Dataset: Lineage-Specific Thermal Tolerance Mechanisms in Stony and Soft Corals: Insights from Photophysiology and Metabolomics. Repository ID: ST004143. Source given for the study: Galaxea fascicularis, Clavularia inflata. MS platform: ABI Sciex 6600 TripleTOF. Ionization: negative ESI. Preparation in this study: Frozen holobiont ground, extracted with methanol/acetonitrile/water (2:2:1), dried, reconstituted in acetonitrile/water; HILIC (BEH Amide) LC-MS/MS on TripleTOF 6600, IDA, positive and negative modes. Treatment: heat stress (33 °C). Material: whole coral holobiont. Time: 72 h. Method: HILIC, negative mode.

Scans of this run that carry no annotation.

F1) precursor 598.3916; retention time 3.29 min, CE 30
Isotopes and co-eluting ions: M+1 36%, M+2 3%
598.3962 13.5%, 539.3256 60.7%, 538.2700 25.5%, 379.2882 10.7%, 365.2649 57.9%, 347.2534 100.0%, 72.9923 4.7%

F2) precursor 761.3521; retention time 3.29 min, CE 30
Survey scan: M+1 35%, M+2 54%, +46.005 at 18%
761.3583 100.0%, 761.3230 5.1%

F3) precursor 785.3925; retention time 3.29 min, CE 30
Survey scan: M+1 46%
725.3812 22.6%, 415.1407 30.6%, 397.1315 100.0%, 327.2333 34.9%, 327.2189 5.7%, 323.0927 2.8%, 235.0839 4.2%, 119.0357 2.6%

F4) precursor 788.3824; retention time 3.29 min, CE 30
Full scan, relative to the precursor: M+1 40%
399.1352 25.4%, 61.9885 100.0%

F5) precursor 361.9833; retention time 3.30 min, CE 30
218.0031 48.0%, 217.0003 79.9%, 61.9915 55.5%, 59.0113 100.0%

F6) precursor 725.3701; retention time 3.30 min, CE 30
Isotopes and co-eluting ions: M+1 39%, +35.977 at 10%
415.1411 32.7%, 397.1323 100.0%, 327.2338 69.3%, 305.0874 2.6%, 283.2445 5.3%, 235.0815 6.2%, 161.0416 2.2%

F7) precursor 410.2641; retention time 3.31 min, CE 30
410.2668 100.0%, 349.2112 15.9%, 140.0119 22.8%, 78.9600 9.6%, 61.9934 2.4%

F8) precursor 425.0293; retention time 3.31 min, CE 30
201.0265 100.0%, 169.0694 2.2%, 163.0935 4.4%, 61.9870 14.9%, 59.0131 8.6%

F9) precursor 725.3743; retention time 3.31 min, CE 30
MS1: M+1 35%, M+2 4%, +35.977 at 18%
415.1425 34.1%, 397.1332 100.0%, 327.2314 49.4%, 305.0866 2.4%, 287.0755 2.1%, 283.2404 7.2%, 253.0964 2.3%, 235.0769 5.0%, 179.0569 3.3%, 161.0485 2.4%, 89.0228 2.2%

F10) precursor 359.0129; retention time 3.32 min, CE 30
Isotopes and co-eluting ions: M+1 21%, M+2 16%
217.0020 100.0%, 201.0227 29.5%, 173.0112 30.1%, 157.0310 2.1%, 156.9833 6.1%, 59.0140 44.2%

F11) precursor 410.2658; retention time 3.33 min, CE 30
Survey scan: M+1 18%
410.2689 100.0%, 349.2123 21.4%, 140.0128 10.2%, 138.0546 3.4%, 78.9606 3.4%

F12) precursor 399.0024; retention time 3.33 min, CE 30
316.9951 69.0%, 299.0052 83.8%, 256.9889 62.2%, 217.0065 100.0%, 130.0876 33.2%, 59.0159 14.9%

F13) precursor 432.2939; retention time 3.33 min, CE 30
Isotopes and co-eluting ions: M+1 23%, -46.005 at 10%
229.1802 100.0%, 59.0147 8.5%

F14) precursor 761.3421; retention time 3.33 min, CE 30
761.3403 100.0%, 415.1384 21.1%, 399.1439 16.8%, 398.1447 18.1%, 397.1342 7.7%

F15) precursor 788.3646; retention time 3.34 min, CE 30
728.3942 95.7%, 397.1335 70.7%, 330.2580 21.5%, 61.9883 100.0%

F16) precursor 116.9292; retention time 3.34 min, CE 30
116.9315 13.4%, 99.9270 100.0%

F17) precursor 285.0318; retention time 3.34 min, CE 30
159.0401 19.9%, 59.0135 100.0%, 45.0005 7.9%

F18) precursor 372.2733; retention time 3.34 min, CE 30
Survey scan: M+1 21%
229.1772 100.0%, 60.0200 4.3%, 59.0126 8.5%

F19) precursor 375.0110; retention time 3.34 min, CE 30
217.0046 100.0%, 173.0146 19.1%, 156.9819 5.9%, 59.0150 12.2%

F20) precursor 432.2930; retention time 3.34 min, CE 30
229.1798 100.0%, 59.0142 4.4%

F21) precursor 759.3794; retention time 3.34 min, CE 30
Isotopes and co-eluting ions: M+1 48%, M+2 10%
699.3593 24.9%, 699.3220 14.2%, 415.1419 32.9%, 397.1751 4.0%, 397.1313 100.0%, 301.2208 21.0%, 301.2074 13.8%, 253.0960 2.1%, 235.0818 2.1%

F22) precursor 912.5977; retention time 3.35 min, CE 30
912.6186 100.0%, 912.5950 67.1%, 912.5646 17.9%, 912.5444 16.3%

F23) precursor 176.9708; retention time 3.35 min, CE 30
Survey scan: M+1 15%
59.0191 100.0%

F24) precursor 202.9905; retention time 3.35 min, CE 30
59.0141 100.0%

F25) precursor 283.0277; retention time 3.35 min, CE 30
201.0258 34.2%, 157.0357 34.0%, 59.0150 100.0%

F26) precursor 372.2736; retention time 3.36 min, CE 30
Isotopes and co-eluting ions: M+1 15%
229.1792 100.0%

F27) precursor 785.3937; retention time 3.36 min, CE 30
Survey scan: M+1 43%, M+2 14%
725.3986 22.6%, 725.3767 15.1%, 725.3379 7.5%, 415.1645 5.7%, 415.1370 28.5%, 397.1635 2.8%, 397.1353 100.0%, 327.2411 6.3%, 327.2270 15.8%, 179.0556 8.4%, 161.0417 4.4%, 119.0388 2.3%, 89.0225 2.6%

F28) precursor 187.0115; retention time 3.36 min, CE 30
99.0080 100.0%, 59.0152 68.6%

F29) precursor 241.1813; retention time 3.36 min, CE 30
61.9898 43.9%, 59.0146 100.0%

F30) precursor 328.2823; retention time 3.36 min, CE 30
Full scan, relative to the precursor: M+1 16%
61.9900 100.0%

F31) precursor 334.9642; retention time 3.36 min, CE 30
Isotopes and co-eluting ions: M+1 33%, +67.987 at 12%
316.9734 32.0%, 192.9612 100.0%, 192.9466 75.0%

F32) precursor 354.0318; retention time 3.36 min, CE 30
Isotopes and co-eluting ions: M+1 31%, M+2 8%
178.9837 100.0%, 102.0025 90.6%

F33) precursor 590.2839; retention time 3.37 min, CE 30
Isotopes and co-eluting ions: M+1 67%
516.2739 100.0%, 387.1665 21.7%, 217.0181 24.3%, 217.0008 89.2%

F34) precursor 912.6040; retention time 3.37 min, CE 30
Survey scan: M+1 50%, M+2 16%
912.6067 100.0%, 909.6719 0.8%, 750.5397 4.3%, 341.1032 0.9%, 179.0566 0.6%

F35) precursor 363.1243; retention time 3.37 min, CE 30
219.0046 26.3%, 198.0588 100.0%, 59.0142 40.9%

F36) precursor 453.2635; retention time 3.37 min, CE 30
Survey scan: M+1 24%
421.2390 100.0%, 403.2302 24.5%, 363.2017 23.2%, 147.0412 9.8%

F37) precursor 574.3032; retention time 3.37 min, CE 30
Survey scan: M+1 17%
371.1982 18.7%, 311.1715 42.9%, 201.0228 100.0%

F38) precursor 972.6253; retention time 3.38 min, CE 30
912.6068 100.0%

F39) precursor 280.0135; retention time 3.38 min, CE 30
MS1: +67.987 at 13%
122.0252 100.0%, 80.9635 10.5%, 78.0348 56.7%, 61.9902 36.8%

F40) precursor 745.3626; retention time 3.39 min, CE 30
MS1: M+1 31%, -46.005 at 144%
685.3633 9.8%, 685.3344 29.4%, 415.1421 56.1%, 397.1356 100.0%, 287.2258 6.4%, 287.2144 4.2%, 287.1973 11.7%
